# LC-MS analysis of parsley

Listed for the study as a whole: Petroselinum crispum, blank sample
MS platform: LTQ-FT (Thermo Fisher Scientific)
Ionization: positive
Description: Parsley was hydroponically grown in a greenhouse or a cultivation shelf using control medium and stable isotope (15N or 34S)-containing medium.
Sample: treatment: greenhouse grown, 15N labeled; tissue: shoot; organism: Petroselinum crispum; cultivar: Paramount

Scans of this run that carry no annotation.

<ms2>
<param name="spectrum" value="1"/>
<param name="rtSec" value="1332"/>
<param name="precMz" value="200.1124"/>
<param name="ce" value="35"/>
<mz_array>82.1061 110.9328 112.0881 129.9256 139.9902 153.9984 158.9268 172.1503 182.0101 182.9786</mz_array>
<intensity_array>6 9 9 6 5 6 67 8 50 100</intensity_array>
</ms2>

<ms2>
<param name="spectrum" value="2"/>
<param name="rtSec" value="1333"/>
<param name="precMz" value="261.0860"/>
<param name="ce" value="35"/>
<mz_array>130.8957 215.0996 243.0759</mz_array>
<intensity_array>100 5 12</intensity_array>
</ms2>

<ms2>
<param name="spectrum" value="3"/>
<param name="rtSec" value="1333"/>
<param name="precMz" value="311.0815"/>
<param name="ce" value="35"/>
<mz_array>162.9939 167.0921 170.9487 180.9427 189.0127 235.0033 293.1199</mz_array>
<intensity_array>27 6 11 100 17 19 18</intensity_array>
</ms2>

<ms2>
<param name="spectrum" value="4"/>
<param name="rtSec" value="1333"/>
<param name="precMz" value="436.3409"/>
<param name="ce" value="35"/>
<mz_array>278.9064 391.1243 418.2089 419.3093</mz_array>
<intensity_array>5 100 9 7</intensity_array>
</ms2>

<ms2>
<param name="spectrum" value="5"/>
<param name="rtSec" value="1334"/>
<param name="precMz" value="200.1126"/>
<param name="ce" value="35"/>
<mz_array>111.9381 122.1017 126.1555 130.0623 140.0920 153.9082 158.8607 181.9946 183.0511 191.0678</mz_array>
<intensity_array>8 8 7 9 13 10 52 47 100 11</intensity_array>
</ms2>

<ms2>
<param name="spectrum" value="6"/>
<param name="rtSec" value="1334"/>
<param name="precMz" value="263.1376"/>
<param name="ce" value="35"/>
<mz_array>87.0146 131.0102 133.0961 149.0813 173.0917 176.9796 217.0414 219.0796 234.9874 245.1136</mz_array>
<intensity_array>7 35 22 14 6 8 57 6 14 100</intensity_array>
</ms2>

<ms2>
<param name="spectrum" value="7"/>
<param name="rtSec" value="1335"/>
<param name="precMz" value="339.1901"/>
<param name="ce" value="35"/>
<mz_array>130.9529 133.0721 176.8818 189.0764 207.1097 283.0514 293.0197 303.3149 321.1248</mz_array>
<intensity_array>37 9 12 25 100 4 42 8 36</intensity_array>
</ms2>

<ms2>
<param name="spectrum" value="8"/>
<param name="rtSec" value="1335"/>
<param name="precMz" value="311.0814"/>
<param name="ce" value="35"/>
<mz_array>162.9196 167.0333 171.0825 180.9612 189.0802 235.0251 292.9894</mz_array>
<intensity_array>26 5 10 100 16 18 19</intensity_array>
</ms2>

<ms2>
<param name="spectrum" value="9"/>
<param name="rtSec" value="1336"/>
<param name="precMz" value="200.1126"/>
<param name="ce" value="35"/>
<mz_array>92.9963 97.0569 97.9015 121.8336 126.1468 158.8204 164.1889 172.1621 181.9658 182.9535</mz_array>
<intensity_array>7 8 7 5 9 43 7 6 40 100</intensity_array>
</ms2>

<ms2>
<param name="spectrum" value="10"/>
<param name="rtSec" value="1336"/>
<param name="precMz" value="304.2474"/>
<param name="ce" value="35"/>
<mz_array>111.1354 114.1105 142.1317 143.0302 198.8425 248.0278 257.9506 262.9725 286.0337 286.8186</mz_array>
<intensity_array>4 4 12 5 5 6 9 13 80 100</intensity_array>
</ms2>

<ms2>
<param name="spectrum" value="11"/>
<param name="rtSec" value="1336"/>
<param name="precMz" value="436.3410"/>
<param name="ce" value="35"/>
<mz_array>390.4069 391.0238 418.3722</mz_array>
<intensity_array>19 100 8</intensity_array>
</ms2>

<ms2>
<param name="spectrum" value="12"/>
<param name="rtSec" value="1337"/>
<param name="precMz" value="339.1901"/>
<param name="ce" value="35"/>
<mz_array>131.0449 133.0727 177.0171 189.0162 207.0437 208.8448 292.2885 293.0808 294.7900 321.0633</mz_array>
<intensity_array>56 20 25 16 100 13 12 43 11 43</intensity_array>
</ms2>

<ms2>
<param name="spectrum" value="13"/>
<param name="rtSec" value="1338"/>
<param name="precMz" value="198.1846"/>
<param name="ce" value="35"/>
<mz_array>68.9240 80.9971 83.0033 93.0179 95.0034 97.0096 107.0798 110.9360 121.0531 180.0124</mz_array>
<intensity_array>49 58 99 46 48 100 66 61 60 70</intensity_array>
</ms2>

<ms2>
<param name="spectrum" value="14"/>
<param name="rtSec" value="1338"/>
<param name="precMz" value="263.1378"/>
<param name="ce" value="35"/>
<mz_array>130.9555 133.0500 148.9752 164.9886 183.0661 203.2315 217.0139 233.0871 235.0043 245.0318</mz_array>
<intensity_array>19 27 10 7 7 11 75 8 13 100</intensity_array>
</ms2>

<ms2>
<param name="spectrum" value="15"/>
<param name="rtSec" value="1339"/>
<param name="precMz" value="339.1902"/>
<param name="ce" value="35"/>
<mz_array>130.9395 133.0390 177.0371 189.1714 190.8380 207.0641 209.1268 292.8385 311.1141 321.1442</mz_array>
<intensity_array>85 27 26 10 23 100 10 94 12 67</intensity_array>
</ms2>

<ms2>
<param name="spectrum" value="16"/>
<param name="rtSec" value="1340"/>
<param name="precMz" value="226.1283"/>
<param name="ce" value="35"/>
<mz_array>162.9478 184.9137 208.1531 208.9318 210.0732</mz_array>
<intensity_array>13 4 71 100 4</intensity_array>
</ms2>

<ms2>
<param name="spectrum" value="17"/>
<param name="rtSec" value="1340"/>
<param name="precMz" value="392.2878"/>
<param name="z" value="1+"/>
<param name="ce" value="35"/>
<mz_array>148.9173 149.9334 166.9797 168.0220 261.1283 279.7774 333.1553 346.0049 374.2418 375.2090</mz_array>
<intensity_array>100 41 20 14 17 25 8 20 7 10</intensity_array>
</ms2>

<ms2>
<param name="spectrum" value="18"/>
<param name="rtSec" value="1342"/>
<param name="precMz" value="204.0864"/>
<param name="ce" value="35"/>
<mz_array>59.9404 113.9142 125.9648 143.9556 144.9775 156.0668 162.9711 168.0298 186.0145 186.9292</mz_array>
<intensity_array>79 56 71 35 67 30 58 100 86 33</intensity_array>
</ms2>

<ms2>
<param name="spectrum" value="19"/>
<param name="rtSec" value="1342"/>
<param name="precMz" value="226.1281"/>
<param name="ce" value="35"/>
<mz_array>162.8672 208.1753 208.8826</mz_array>
<intensity_array>14 59 100</intensity_array>
</ms2>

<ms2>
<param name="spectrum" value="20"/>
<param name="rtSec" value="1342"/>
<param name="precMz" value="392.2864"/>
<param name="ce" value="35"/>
<mz_array>148.9979 150.0453 166.9269 260.2893 278.9693 279.8687 346.0359 348.0594 374.0404</mz_array>
<intensity_array>100 37 24 8 12 39 42 7 20</intensity_array>
</ms2>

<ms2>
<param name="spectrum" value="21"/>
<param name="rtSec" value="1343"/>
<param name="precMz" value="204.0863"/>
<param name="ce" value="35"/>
<mz_array>95.9670 114.0047 125.9923 137.9788 144.9489 155.9409 162.9709 167.9957 186.0377 187.0721</mz_array>
<intensity_array>20 57 48 20 56 22 59 100 67 35</intensity_array>
</ms2>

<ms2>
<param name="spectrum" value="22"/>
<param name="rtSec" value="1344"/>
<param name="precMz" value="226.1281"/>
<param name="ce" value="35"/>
<mz_array>163.0224 208.1608 208.9393</mz_array>
<intensity_array>7 44 100</intensity_array>
</ms2>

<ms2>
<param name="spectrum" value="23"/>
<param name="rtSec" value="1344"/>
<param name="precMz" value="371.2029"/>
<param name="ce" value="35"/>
<mz_array>133.0437 147.1125 209.0116 258.9312 309.0911 325.0479 326.0656 327.0085 353.2624 355.0992</mz_array>
<intensity_array>100 5 5 4 6 8 4 6 13 12</intensity_array>
</ms2>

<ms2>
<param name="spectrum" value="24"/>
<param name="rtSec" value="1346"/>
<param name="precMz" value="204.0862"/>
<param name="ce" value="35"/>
<mz_array>85.0116 113.9566 126.0438 138.0474 145.0733 156.0264 162.9946 168.0158 185.9973 187.0910</mz_array>
<intensity_array>24 71 55 23 72 27 77 100 67 23</intensity_array>
</ms2>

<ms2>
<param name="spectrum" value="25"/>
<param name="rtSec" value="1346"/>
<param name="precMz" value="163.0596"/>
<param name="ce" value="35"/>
<mz_array>87.0012 102.9863 104.9689 106.9711 116.9858 121.0096 127.0116 134.9498 145.0254</mz_array>
<intensity_array>22 7 47 15 44 31 11 12 100</intensity_array>
</ms2>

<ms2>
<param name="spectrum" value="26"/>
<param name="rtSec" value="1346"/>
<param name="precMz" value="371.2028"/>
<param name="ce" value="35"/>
<mz_array>133.0658 230.8919 283.3531 295.1600 296.2088 309.1542 325.2758 335.2941 352.9446 355.1305</mz_array>
<intensity_array>100 6 6 5 5 6 13 7 15 14</intensity_array>
</ms2>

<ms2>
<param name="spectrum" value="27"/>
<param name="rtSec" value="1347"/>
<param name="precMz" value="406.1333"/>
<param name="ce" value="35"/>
<mz_array>181.1028 227.0407 255.9923 282.8546 299.7889 332.2365 360.0766 362.2866 364.3242 388.1908</mz_array>
<intensity_array>19 100 8 9 12 6 23 8 7 24</intensity_array>
</ms2>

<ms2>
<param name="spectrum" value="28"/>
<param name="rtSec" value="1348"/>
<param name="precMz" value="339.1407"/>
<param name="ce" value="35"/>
<mz_array>130.9149 133.0516 176.9766 191.0487 207.0219 208.9522 277.2535 292.8308 311.1557 321.1320</mz_array>
<intensity_array>100 17 30 28 22 18 8 84 9 29</intensity_array>
</ms2>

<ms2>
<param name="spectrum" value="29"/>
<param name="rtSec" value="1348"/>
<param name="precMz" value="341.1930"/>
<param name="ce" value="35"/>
<mz_array>129.9496 133.0608 179.1767 210.9868 219.0759 237.0262 283.1107 295.0446 296.2437 323.1641</mz_array>
<intensity_array>14 86 19 15 18 27 20 26 26 100</intensity_array>
</ms2>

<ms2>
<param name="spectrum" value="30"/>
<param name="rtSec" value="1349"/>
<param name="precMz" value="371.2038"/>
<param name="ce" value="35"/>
<mz_array>133.1023 177.1551 209.2219 235.2683 264.7873 297.2601 352.9612 355.0424</mz_array>
<intensity_array>100 8 10 4 5 7 8 17</intensity_array>
</ms2>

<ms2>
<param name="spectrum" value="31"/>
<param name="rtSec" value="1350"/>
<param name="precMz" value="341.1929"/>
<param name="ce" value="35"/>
<mz_array>132.9692 179.0417 201.0053 237.1029 283.2392 297.3191 298.3696 312.2731 323.0285 324.9959</mz_array>
<intensity_array>100 12 8 27 10 28 7 12 41 13</intensity_array>
</ms2>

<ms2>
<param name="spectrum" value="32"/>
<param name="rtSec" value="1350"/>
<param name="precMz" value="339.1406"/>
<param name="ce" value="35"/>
<mz_array>131.0144 133.0522 177.0109 191.0180 207.1505 209.2233 292.8022 303.0883 311.1351 321.2522</mz_array>
<intensity_array>100 18 27 16 16 31 56 10 10 18</intensity_array>
</ms2>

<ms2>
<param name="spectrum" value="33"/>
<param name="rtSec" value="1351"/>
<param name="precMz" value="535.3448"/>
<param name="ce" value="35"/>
<mz_array>265.0366 266.9751 281.1986 516.9197 519.3904</mz_array>
<intensity_array>5 8 45 5 100</intensity_array>
</ms2>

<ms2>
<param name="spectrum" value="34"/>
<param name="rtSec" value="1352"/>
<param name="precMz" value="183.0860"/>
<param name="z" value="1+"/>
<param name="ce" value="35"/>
<mz_array>129.0130 136.9972 141.9859 146.9602 164.9999</mz_array>
<intensity_array>8 7 7 41 100</intensity_array>
</ms2>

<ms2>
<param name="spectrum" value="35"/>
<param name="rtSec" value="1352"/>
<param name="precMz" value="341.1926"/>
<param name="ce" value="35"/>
<mz_array>130.8391 132.9924 163.0822 210.9936 237.1412 283.2615 295.0412 296.3685 297.2880 323.0922</mz_array>
<intensity_array>10 100 7 8 19 8 34 11 12 51</intensity_array>
</ms2>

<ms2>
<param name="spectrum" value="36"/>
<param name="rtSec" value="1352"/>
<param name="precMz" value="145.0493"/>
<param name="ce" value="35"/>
<mz_array>98.9256 126.9125</mz_array>
<intensity_array>25 100</intensity_array>
</ms2>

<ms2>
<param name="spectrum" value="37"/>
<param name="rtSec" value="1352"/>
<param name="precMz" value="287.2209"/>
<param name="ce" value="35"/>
<mz_array>124.9213 143.0265 149.1447 155.0499 202.9875 223.1814 224.9478 227.0454 259.1947 269.1844</mz_array>
<intensity_array>63 14 14 16 55 15 35 14 15 100</intensity_array>
</ms2>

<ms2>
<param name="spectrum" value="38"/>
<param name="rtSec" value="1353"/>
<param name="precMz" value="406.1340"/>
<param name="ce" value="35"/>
<mz_array>180.0712 180.9289 227.0781 232.7653 245.0009 283.9227 347.3163 360.1097 387.9865 389.0476</mz_array>
<intensity_array>21 21 100 12 17 14 16 31 50 14</intensity_array>
</ms2>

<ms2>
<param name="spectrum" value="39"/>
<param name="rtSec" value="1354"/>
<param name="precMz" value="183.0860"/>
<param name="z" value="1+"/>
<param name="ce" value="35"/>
<mz_array>129.0181 137.0538 141.9620 146.9958 164.9449</mz_array>
<intensity_array>7 7 7 38 100</intensity_array>
</ms2>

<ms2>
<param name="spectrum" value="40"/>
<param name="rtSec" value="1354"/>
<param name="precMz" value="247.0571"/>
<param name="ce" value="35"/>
<mz_array>119.0253 156.9294 158.8620 186.9467 201.0983 203.1381 205.0535 218.9961 229.0605 232.0845</mz_array>
<intensity_array>7 6 12 6 13 7 9 7 100 10</intensity_array>
</ms2>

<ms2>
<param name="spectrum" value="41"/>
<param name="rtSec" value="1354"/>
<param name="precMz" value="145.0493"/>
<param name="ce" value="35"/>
<mz_array>98.9525 126.9469</mz_array>
<intensity_array>26 100</intensity_array>
</ms2>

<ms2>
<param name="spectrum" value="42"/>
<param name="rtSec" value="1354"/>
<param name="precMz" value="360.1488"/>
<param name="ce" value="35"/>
<mz_array>161.1266 179.0006 180.0969 197.1155 198.1568 258.8476 300.0321 303.0887 314.2407 315.3434</mz_array>
<intensity_array>23 58 100 87 65 16 33 16 20 17</intensity_array>
</ms2>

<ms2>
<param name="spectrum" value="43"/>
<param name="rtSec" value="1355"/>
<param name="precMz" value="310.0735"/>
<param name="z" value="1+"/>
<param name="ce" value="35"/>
<mz_array>130.0584 130.9711 180.0246 181.0217 245.0280 272.0314 278.0052 292.1239 301.0299 301.7037</mz_array>
<intensity_array>6 96 20 11 36 37 61 9 100 11</intensity_array>
</ms2>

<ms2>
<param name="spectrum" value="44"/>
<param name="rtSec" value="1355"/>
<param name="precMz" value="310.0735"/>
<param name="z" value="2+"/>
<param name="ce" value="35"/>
<mz_array>130.8891 180.0637 245.0270 272.0656 278.0131 301.0654 359.1137 413.1936 489.1814 543.2231</mz_array>
<intensity_array>100 16 34 36 45 97 91 14 59 15</intensity_array>
</ms2>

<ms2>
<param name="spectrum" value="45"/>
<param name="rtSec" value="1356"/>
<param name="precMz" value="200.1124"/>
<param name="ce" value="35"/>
<mz_array>83.9019 94.0186 111.1054 112.0246 115.9683 155.9492 173.0314 181.9836 183.0774</mz_array>
<intensity_array>8 9 8 4 4 7 5 34 100</intensity_array>
</ms2>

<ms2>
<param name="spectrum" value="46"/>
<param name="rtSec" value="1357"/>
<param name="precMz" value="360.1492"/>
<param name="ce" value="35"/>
<mz_array>106.0116 150.1248 162.0700 179.0600 180.0316 196.9659 198.0456 324.9178 341.3536 342.3905</mz_array>
<intensity_array>7 7 7 33 34 22 53 7 100 23</intensity_array>
</ms2>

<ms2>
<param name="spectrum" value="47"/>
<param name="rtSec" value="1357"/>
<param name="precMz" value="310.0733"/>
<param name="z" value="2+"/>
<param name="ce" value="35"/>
<mz_array>131.0604 180.0619 244.9613 271.9769 277.9991 301.0065 358.2263 359.2112 488.1658 489.1602</mz_array>
<intensity_array>92 17 41 36 56 100 18 98 17 61</intensity_array>
</ms2>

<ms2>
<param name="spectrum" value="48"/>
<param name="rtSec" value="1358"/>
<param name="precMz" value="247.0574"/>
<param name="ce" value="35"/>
<mz_array>119.0986 158.9090 160.9246 163.0807 200.9053 205.0555 211.0558 219.1180 229.0019 231.9803</mz_array>
<intensity_array>7 12 5 6 8 11 7 7 100 13</intensity_array>
</ms2>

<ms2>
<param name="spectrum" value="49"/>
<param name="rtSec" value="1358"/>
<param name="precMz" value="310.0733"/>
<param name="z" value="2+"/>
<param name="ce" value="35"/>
<mz_array>130.9590 163.0112 180.9980 189.0526 235.0740 278.4553 293.0495 301.4760 359.0800 360.1497</mz_array>
<intensity_array>17 25 100 10 14 12 12 15 10 8</intensity_array>
</ms2>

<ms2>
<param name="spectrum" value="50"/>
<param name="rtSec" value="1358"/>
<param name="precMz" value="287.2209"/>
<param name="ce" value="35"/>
<mz_array>124.9869 155.0397 160.9310 175.0024 185.0244 203.0053 224.9811 241.0720 245.8812 269.1744</mz_array>
<intensity_array>54 12 19 13 15 58 27 24 15 100</intensity_array>
</ms2>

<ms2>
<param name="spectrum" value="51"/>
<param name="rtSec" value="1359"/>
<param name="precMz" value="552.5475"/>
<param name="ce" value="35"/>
<mz_array>229.2521 270.1005 309.1945 336.7683 454.1093 481.0857 506.3028 508.4462 534.2823 535.1501</mz_array>
<intensity_array>39 57 26 37 100 27 41 33 46 37</intensity_array>
</ms2>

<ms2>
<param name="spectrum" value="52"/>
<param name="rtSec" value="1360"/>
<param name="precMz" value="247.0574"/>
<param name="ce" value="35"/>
<mz_array>110.0831 120.9692 159.0054 169.0742 187.1329 201.0519 205.1269 219.1179 229.1371 232.0328</mz_array>
<intensity_array>6 8 12 8 6 16 10 10 100 19</intensity_array>
</ms2>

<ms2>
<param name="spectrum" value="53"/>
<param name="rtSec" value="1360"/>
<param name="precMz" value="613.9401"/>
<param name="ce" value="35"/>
<mz_array>197.0541 293.0089 381.4041 382.1724 479.9127 537.9341 596.4041</mz_array>
<intensity_array>78 67 100 76 45 36 42</intensity_array>
</ms2>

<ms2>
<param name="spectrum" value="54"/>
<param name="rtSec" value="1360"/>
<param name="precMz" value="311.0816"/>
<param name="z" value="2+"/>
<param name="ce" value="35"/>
<mz_array>130.9367 162.9406 180.9357 189.0001 235.0676 278.3832 293.1074 301.3849 359.0937 490.1453</mz_array>
<intensity_array>21 25 100 12 18 14 17 28 15 10</intensity_array>
</ms2>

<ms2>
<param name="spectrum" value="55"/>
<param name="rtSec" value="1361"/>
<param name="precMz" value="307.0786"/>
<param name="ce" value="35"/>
<mz_array>145.0591 197.0678 200.9150 208.9262 219.0910 247.1722 261.0150 271.0401 278.9427 289.2466</mz_array>
<intensity_array>10 7 10 16 9 9 100 16 7 99</intensity_array>
</ms2>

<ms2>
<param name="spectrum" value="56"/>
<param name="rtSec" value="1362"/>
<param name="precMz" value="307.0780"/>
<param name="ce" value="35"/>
<mz_array>144.9639 174.9488 200.9421 208.9110 218.9166 246.8605 261.0344 271.0562 289.1915 298.0775</mz_array>
<intensity_array>7 6 7 16 12 7 100 19 49 6</intensity_array>
</ms2>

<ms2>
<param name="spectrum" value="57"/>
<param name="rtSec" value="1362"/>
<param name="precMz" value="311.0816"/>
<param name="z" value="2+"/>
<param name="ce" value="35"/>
<mz_array>130.9812 162.9192 181.1419 235.0489 278.4259 293.0252 301.5102 359.1761 360.1688 490.1141</mz_array>
<intensity_array>32 27 100 21 14 17 32 17 13 17</intensity_array>
</ms2>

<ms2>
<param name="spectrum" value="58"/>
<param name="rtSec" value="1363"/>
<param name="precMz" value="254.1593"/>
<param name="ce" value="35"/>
<mz_array>123.1582 149.9463 151.0649 176.0271 195.0218 209.2170 213.0931 219.0485 236.1856 236.8086</mz_array>
<intensity_array>4 7 6 9 5 29 6 67 100 75</intensity_array>
</ms2>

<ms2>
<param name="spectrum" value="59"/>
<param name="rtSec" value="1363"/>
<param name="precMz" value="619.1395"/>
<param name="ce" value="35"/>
<mz_array>359.1369 471.1914 489.0963 543.0558 601.2050</mz_array>
<intensity_array>74 5 100 4 20</intensity_array>
</ms2>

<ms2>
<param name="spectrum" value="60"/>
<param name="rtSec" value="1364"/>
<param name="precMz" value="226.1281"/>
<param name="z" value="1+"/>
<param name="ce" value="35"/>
<mz_array>145.0987 162.8797 180.0914</mz_array>
<intensity_array>5 100 15</intensity_array>
</ms2>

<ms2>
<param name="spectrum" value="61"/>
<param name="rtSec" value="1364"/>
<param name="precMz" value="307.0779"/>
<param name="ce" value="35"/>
<mz_array>130.0854 130.9766 144.9541 163.0735 200.9576 248.0107 253.1254 261.0652 271.1416 289.1810</mz_array>
<intensity_array>12 8 16 10 10 8 7 100 17 95</intensity_array>
</ms2>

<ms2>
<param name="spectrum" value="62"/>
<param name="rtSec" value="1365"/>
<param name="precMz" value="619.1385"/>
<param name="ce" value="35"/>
<mz_array>359.1724 413.2222 471.1963 489.0690 543.2012 601.1989</mz_array>
<intensity_array>79 6 4 100 5 21</intensity_array>
</ms2>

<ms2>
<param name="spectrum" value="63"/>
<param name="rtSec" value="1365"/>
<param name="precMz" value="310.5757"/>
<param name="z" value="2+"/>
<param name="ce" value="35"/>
<mz_array>130.9411 181.0677 245.1770 272.1772 278.1885 301.1401 359.0005 360.0812 489.1379 543.0794</mz_array>
<intensity_array>93 17 30 32 49 93 100 12 54 15</intensity_array>
</ms2>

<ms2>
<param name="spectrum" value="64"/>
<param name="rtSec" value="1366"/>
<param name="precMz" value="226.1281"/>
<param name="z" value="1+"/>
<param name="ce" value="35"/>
<mz_array>162.8439 208.1852 208.8525</mz_array>
<intensity_array>11 15 100</intensity_array>
</ms2>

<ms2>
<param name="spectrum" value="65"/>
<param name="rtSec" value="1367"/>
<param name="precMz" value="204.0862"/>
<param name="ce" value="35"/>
<mz_array>113.9826 125.9183 138.0743 143.9381 145.0028 156.0325 163.0240 167.9741 186.0233 186.9671</mz_array>
<intensity_array>63 54 21 29 66 30 48 100 73 34</intensity_array>
</ms2>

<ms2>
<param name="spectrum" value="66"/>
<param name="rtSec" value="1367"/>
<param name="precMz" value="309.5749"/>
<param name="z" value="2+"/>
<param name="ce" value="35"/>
<mz_array>130.9266 244.9089 262.8624 271.9177 277.8788 300.5369 301.1498 358.1261 359.1505 489.2112</mz_array>
<intensity_array>100 46 43 35 58 42 80 40 95 63</intensity_array>
</ms2>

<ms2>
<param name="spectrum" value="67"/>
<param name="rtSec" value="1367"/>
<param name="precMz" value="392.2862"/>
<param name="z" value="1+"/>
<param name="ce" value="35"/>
<mz_array>149.0241 150.0222 166.9405 260.9382 261.8667 280.0733 302.1836 346.2086 348.0917 374.1019</mz_array>
<intensity_array>100 59 33 11 8 33 7 10 10 10</intensity_array>
</ms2>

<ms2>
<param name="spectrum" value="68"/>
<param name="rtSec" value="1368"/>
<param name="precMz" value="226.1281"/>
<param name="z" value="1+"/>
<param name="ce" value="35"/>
<mz_array>162.8867 208.1133 208.8542</mz_array>
<intensity_array>10 15 100</intensity_array>
</ms2>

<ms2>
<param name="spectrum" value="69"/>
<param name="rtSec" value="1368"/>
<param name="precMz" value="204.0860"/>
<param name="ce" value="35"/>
<mz_array>59.9701 113.9658 125.9597 143.9852 145.0576 156.0339 162.9769 168.0725 185.9717 187.0688</mz_array>
<intensity_array>68 48 53 23 64 23 59 100 58 38</intensity_array>
</ms2>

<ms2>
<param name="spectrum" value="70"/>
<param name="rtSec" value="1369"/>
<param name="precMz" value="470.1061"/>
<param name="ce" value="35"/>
<mz_array>276.0339 335.8306 378.0571 424.0570</mz_array>
<intensity_array>8 6 21 100</intensity_array>
</ms2>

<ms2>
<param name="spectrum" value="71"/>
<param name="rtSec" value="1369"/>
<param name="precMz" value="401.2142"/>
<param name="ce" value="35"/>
<mz_array>132.9941 203.1664 221.0974 268.9739 383.1045</mz_array>
<intensity_array>100 5 4 8 14</intensity_array>
</ms2>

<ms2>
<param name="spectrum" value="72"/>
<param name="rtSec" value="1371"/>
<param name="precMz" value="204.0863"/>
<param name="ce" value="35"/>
<mz_array>59.9171 113.9360 126.0134 138.0335 143.9531 145.0816 163.0021 168.0491 186.0427 187.0184</mz_array>
<intensity_array>91 62 59 24 27 74 55 100 83 31</intensity_array>
</ms2>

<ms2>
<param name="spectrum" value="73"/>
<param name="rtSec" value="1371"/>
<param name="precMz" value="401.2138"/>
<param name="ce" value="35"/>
<mz_array>132.9869 268.8271</mz_array>
<intensity_array>100 5</intensity_array>
</ms2>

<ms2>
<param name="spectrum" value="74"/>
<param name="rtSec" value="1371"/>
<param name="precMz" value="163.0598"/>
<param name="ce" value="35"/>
<mz_array>88.9465 102.9610 105.0087 106.9753 117.0108 121.0078 127.0078 134.9483 145.0254</mz_array>
<intensity_array>6 7 7 20 53 30 8 15 100</intensity_array>
</ms2>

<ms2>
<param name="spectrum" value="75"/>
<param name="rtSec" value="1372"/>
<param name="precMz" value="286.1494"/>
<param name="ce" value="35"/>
<mz_array>106.9637 123.8931 197.1814 240.9463 243.0830 245.0768 258.2629 267.8188 269.0891 277.2484</mz_array>
<intensity_array>25 15 19 13 15 14 20 29 100 13</intensity_array>
</ms2>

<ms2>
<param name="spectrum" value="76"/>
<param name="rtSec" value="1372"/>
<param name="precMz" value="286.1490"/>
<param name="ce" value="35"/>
<mz_array>106.9093 123.0164 142.0727 169.0705 171.0252 243.1615 244.2890 268.2660 269.1357 270.9758</mz_array>
<intensity_array>14 10 6 12 6 9 12 100 78 18</intensity_array>
</ms2>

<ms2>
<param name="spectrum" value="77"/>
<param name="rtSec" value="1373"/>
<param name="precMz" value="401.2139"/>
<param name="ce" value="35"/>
<mz_array>133.0044 268.8405 383.0341</mz_array>
<intensity_array>100 8 8</intensity_array>
</ms2>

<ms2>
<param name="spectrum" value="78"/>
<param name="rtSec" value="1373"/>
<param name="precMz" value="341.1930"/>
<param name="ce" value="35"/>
<mz_array>133.0314 192.9529 211.1178 281.0513 283.2072 294.9659 297.2804 298.3722 313.2946 323.1853</mz_array>
<intensity_array>100 8 8 10 25 14 10 15 18 80</intensity_array>
</ms2>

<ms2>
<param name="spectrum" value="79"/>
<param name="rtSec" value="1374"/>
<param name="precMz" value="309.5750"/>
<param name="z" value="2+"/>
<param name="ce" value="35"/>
<mz_array>130.9529 244.9702 262.9128 272.1416 278.1019 300.9247 357.9846 359.0941 488.2359 489.1310</mz_array>
<intensity_array>91 29 25 20 31 100 28 90 24 46</intensity_array>
</ms2>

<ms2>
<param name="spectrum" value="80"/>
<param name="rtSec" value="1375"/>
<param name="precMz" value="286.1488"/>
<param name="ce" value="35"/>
<mz_array>107.0281 123.0939 154.1202 197.1997 225.1272 240.1127 258.1577 267.2740 269.1971 270.9667</mz_array>
<intensity_array>38 25 24 23 30 18 19 26 100 40</intensity_array>
</ms2>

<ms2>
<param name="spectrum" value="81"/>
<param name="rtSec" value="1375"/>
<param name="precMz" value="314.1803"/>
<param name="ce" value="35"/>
<mz_array>106.9850 135.0228 268.0852 269.0814 272.7264 279.1372 286.3562 295.7661 297.3487 300.1412</mz_array>
<intensity_array>100 29 18 98 15 71 35 47 17 16</intensity_array>
</ms2>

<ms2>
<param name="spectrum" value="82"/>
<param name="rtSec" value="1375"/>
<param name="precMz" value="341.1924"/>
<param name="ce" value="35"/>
<mz_array>133.1115 228.8647 236.8207 283.2804 285.1236 295.0591 298.3098 312.3070 313.1532 323.2701</mz_array>
<intensity_array>100 13 36 28 13 33 14 28 15 81</intensity_array>
</ms2>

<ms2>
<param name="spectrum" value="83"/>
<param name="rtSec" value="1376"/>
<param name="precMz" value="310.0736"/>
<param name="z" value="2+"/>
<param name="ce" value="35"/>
<mz_array>130.9694 181.0597 244.9885 272.1357 278.1249 301.1383 359.1253 489.1276 490.0716 543.1813</mz_array>
<intensity_array>96 16 27 34 49 100 95 61 13 13</intensity_array>
</ms2>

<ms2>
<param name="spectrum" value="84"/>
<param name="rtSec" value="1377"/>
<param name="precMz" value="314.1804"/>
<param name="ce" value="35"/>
<mz_array>106.9701 135.0359 260.8779 268.2405 269.0556 278.9036 286.2844 295.7650 297.2033 300.1383</mz_array>
<intensity_array>100 29 13 16 90 80 55 49 23 18</intensity_array>
</ms2>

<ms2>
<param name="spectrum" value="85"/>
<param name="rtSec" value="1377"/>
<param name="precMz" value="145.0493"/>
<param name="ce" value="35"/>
<mz_array>98.9306 126.8741</mz_array>
<intensity_array>27 100</intensity_array>
</ms2>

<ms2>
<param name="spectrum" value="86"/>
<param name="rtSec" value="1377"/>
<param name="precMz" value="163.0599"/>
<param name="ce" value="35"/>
<mz_array>88.9914 102.9578 106.9185 116.9776 120.9701 127.0293 134.9485 144.9630</mz_array>
<intensity_array>6 8 18 53 32 7 16 100</intensity_array>
</ms2>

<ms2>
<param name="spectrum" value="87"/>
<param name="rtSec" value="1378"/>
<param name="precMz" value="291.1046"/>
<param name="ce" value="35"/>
<mz_array>129.1039 146.8824 185.1339 206.8828 214.8571 232.0968 245.0363 255.0856 263.3300 273.1353</mz_array>
<intensity_array>93 7 28 10 9 7 100 12 6 49</intensity_array>
</ms2>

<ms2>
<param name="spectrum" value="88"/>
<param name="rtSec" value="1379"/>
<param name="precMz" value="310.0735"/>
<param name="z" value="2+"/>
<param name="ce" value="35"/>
<mz_array>131.0421 244.9477 271.9823 277.9424 301.0371 358.1122 359.1521 488.2862 489.1328 543.1879</mz_array>
<intensity_array>88 28 36 46 100 15 85 14 54 12</intensity_array>
</ms2>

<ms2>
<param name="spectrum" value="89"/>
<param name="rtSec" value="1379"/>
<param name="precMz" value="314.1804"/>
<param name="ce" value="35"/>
<mz_array>106.9098 135.0405 183.8831 269.1261 272.8863 278.8790 296.3059 297.3004 300.1294</mz_array>
<intensity_array>50 5 5 49 7 21 100 7 7</intensity_array>
</ms2>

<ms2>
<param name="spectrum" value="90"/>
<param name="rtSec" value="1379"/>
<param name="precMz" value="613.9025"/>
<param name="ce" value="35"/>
<mz_array>249.2190 280.2358 320.7901 355.2616 356.3267 450.8155 539.6561 565.8069 568.0436 597.1765</mz_array>
<intensity_array>27 25 18 37 30 15 100 46 20 17</intensity_array>
</ms2>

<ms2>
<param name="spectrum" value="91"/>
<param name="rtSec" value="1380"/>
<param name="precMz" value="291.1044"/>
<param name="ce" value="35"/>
<mz_array>128.9890 153.1249 179.1039 185.0280 192.0484 194.9785 245.0663 249.2839 272.2013 273.0907</mz_array>
<intensity_array>61 6 5 14 6 9 100 6 8 52</intensity_array>
</ms2>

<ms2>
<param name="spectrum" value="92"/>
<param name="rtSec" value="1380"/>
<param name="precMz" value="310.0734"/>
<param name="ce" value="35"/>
<mz_array>131.0435 180.0152 181.1109 232.9926 244.9013 263.1918 271.9694 277.9858 291.1219 301.0168</mz_array>
<intensity_array>100 11 10 4 36 4 43 55 6 97</intensity_array>
</ms2>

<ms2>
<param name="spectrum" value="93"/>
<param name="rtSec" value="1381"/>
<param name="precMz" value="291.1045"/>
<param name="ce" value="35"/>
<mz_array>129.0263 180.9272 185.0840 189.2321 201.0314 213.2074 245.0468 254.7607 262.9941 273.2089</mz_array>
<intensity_array>98 8 13 12 9 7 100 13 11 72</intensity_array>
</ms2>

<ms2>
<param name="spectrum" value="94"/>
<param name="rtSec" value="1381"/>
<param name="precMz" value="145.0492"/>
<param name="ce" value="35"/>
<mz_array>98.9092 126.9024</mz_array>
<intensity_array>27 100</intensity_array>
</ms2>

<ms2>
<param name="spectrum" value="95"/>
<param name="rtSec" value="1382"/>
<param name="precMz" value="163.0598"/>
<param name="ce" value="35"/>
<mz_array>88.9781 102.9548 106.9348 116.9019 121.0541 126.9729 134.9509 144.9273</mz_array>
<intensity_array>4 14 15 61 28 8 19 100</intensity_array>
</ms2>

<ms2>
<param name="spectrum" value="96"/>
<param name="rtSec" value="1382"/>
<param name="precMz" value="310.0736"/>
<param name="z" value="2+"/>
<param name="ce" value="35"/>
<mz_array>130.9774 244.9375 272.0276 277.9337 300.9769 358.0665 359.1228 488.4055 489.1502 543.1170</mz_array>
<intensity_array>94 37 38 48 100 16 93 23 54 14</intensity_array>
</ms2>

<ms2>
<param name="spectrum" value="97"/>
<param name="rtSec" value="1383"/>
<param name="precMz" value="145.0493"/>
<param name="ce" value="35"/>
<mz_array>98.9474 126.9032</mz_array>
<intensity_array>25 100</intensity_array>
</ms2>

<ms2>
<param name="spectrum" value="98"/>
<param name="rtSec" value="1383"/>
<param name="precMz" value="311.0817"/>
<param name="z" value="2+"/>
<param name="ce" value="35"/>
<mz_array>130.9402 163.0053 181.0560 234.9090 278.7225 293.0558 301.5311 302.1829 359.0998 490.1307</mz_array>
<intensity_array>20 26 100 16 12 17 15 9 11 9</intensity_array>
</ms2>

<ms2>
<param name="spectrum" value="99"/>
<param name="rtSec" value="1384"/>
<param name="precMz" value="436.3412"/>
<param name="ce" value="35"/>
<mz_array>148.9363 390.9133</mz_array>
<intensity_array>6 100</intensity_array>
</ms2>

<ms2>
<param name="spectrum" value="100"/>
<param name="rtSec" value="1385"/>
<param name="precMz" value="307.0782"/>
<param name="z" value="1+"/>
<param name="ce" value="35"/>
<mz_array>163.1787 174.9826 181.0000 256.8382 260.9929 265.8701 274.9552 288.1573 289.1325 297.2211</mz_array>
<intensity_array>10 32 9 13 35 12 11 38 100 17</intensity_array>
</ms2>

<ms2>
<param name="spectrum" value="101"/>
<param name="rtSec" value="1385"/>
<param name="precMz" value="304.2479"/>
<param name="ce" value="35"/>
<mz_array>140.9607 142.1299 218.9052 241.1420 245.0342 258.0537 262.9798 275.7277 285.8543 286.8179</mz_array>
<intensity_array>7 11 7 6 7 12 19 11 57 100</intensity_array>
</ms2>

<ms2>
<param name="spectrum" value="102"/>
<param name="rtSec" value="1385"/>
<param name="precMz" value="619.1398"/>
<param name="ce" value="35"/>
<mz_array>359.1136 471.2321 489.0626 601.1693</mz_array>
<intensity_array>82 8 100 21</intensity_array>
</ms2>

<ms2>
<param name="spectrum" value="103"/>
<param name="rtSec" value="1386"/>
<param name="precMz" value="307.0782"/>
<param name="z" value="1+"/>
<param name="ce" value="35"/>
<mz_array>179.0922 198.0099 205.8802 243.9431 261.9454 266.9739 276.1666 289.3232 290.1350 299.6724</mz_array>
<intensity_array>15 46 99 69 100 18 15 37 69 25</intensity_array>
</ms2>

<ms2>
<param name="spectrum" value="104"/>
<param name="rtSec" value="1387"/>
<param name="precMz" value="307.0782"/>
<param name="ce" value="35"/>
<mz_array>162.9103 174.9944 217.0386 219.0202 260.9906 263.0988 265.9520 274.8184 278.2477 288.9497</mz_array>
<intensity_array>10 61 11 9 40 11 21 13 8 100</intensity_array>
</ms2>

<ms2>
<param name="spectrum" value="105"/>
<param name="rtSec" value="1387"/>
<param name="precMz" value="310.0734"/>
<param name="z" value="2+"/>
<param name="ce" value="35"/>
<mz_array>130.9795 163.0291 180.9532 234.9882 278.5121 293.1261 301.5634 302.2089 359.9746 490.1184</mz_array>
<intensity_array>14 27 100 16 7 16 14 9 7 7</intensity_array>
</ms2>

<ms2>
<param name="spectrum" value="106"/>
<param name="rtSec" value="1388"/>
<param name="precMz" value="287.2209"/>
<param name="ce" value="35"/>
<mz_array>125.0139 203.0918 225.1025 241.1517 242.9552 245.9765 258.9899 268.3253 269.1043 269.9234</mz_array>
<intensity_array>27 45 25 24 16 17 18 71 100 92</intensity_array>
</ms2>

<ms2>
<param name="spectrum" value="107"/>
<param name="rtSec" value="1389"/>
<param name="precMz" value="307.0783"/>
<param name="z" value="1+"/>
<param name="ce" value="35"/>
<mz_array>145.0930 175.0398 217.0660 247.0388 261.2571 262.1688 265.8120 275.0417 288.2581 289.1957</mz_array>
<intensity_array>8 39 11 11 19 8 53 9 11 100</intensity_array>
</ms2>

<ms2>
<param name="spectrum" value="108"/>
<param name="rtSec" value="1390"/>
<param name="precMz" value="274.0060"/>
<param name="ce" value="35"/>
<mz_array>135.0727 149.1477 169.0207 203.1651 228.0630 230.0938 231.1060 232.7621 255.2204 256.1391</mz_array>
<intensity_array>28 17 20 14 16 14 14 22 64 100</intensity_array>
</ms2>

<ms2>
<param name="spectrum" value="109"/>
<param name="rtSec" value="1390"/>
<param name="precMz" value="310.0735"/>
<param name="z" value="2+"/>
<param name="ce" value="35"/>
<mz_array>131.0276 162.9278 180.9567 189.0363 235.0667 278.6614 293.2034 301.5380 360.0803 361.1802</mz_array>
<intensity_array>15 27 100 7 18 8 15 12 7 7</intensity_array>
</ms2>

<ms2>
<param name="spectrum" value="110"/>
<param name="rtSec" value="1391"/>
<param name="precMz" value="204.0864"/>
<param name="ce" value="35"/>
<mz_array>59.9317 113.9942 125.9738 144.0030 144.9867 156.0626 162.9320 168.0070 185.9951 186.9884</mz_array>
<intensity_array>74 69 50 24 65 26 62 100 62 25</intensity_array>
</ms2>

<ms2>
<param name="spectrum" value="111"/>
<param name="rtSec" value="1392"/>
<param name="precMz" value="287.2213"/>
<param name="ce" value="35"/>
<mz_array>125.0059 155.1293 174.9840 203.0728 224.9982 241.0972 243.1595 269.2789 270.0734 270.9946</mz_array>
<intensity_array>28 27 13 16 24 16 23 100 34 18</intensity_array>
</ms2>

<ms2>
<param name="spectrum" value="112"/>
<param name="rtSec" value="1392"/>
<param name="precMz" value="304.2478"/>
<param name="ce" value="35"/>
<mz_array>141.9551 198.9804 208.0130 222.1168 258.1013 262.9059 281.1104 283.2825 285.9884 286.9122</mz_array>
<intensity_array>26 19 13 9 31 42 11 9 85 100</intensity_array>
</ms2>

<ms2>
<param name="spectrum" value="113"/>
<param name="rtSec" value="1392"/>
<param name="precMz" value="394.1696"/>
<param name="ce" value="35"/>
<mz_array>137.0583 146.9391 166.9307 178.9714 180.0614 196.8829 311.0803 331.0174 349.8205 358.7722</mz_array>
<intensity_array>21 20 5 72 7 100 10 6 9 5</intensity_array>
</ms2>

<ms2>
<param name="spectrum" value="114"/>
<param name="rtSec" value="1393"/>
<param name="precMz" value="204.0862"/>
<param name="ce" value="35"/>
<mz_array>59.8919 113.9785 126.0066 137.9505 145.0250 156.0784 163.0910 168.0000 185.9934 187.0289</mz_array>
<intensity_array>71 56 46 22 55 23 71 100 81 42</intensity_array>
</ms2>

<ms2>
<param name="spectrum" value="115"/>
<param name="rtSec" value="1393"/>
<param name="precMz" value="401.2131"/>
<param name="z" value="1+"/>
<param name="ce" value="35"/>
<mz_array>133.0631 268.8904 382.8083</mz_array>
<intensity_array>100 5 8</intensity_array>
</ms2>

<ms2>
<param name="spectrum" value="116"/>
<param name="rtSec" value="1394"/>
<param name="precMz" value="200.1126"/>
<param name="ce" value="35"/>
<mz_array>82.9686 83.9891 96.9453 112.0950 154.0388 158.8193 164.0216 176.8168 181.9489 182.9749</mz_array>
<intensity_array>6 8 6 7 10 83 6 7 43 100</intensity_array>
</ms2>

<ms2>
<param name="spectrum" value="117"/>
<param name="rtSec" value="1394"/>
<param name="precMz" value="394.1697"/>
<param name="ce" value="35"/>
<mz_array>119.1137 137.0820 146.9004 178.9620 196.9640 303.8519 349.8768 358.2952 358.9713 376.2292</mz_array>
<intensity_array>6 16 20 63 100 6 12 6 6 7</intensity_array>
</ms2>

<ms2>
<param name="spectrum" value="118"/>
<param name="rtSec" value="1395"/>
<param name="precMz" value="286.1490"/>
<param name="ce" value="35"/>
<mz_array>123.0126 147.0542 197.0609 224.9865 243.2825 244.1558 244.9670 268.2490 269.0884 271.0717</mz_array>
<intensity_array>23 12 20 10 16 12 16 100 89 16</intensity_array>
</ms2>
